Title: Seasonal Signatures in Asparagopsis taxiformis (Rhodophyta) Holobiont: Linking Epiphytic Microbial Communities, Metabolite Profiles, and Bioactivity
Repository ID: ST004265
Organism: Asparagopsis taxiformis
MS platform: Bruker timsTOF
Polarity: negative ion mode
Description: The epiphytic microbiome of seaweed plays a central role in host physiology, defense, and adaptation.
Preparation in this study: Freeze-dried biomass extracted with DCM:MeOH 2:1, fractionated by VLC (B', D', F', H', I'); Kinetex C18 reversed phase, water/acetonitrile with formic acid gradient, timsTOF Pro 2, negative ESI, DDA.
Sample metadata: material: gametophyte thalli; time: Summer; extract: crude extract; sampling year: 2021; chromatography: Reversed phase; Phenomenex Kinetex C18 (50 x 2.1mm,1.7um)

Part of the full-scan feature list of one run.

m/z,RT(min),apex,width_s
312.810,5.46,1.7e3,10
320.852,5.46,1.5e3,15
448.799,5.49,9.1e3,11
209.085,5.49,9.0e3,9
306.171,5.49,3.8e3,9
446.802,5.49,3.8e3,11
452.793,5.49,3.5e3,15
447.803,5.49,2.6e3,11
528.783,5.49,1.9e3,6
362.782,5.51,7.8e3,13
360.785,5.51,6.1e3,11
202.051,5.51,4.0e3,11
364.779,5.51,3.8e3,15
402.803,5.51,3.8e3,9
343.248,5.51,3.0e3,11
404.802,5.51,2.8e3,11
326.806,5.51,2.4e3,16
351.217,5.51,1.7e3,18
375.099,5.51,1.6e3,14
464.665,5.54,5.0e3,5
494.745,5.54,4.1e3,15
492.749,5.54,4.1e3,15
324.809,5.54,3.2e3,15
446.752,5.54,3.1e3,10
490.694,5.54,2.9e3,6
448.751,5.54,2.8e3,8
488.696,5.54,2.6e3,6
526.786,5.54,1.6e3,8
490.752,5.54,1.5e3,8
304.119,5.54,1.4e3,6
453.844,5.56,9.0e3,8
572.733,5.56,4.4e3,11
257.942,5.56,4.3e3,8
277.181,5.56,3.9e3,7
570.736,5.56,3.9e3,10
574.731,5.56,3.2e3,10
496.744,5.56,2.5e3,13
309.170,5.56,2.2e3,9
534.700,5.56,1.5e3,11
410.669,5.59,9.0e3,7
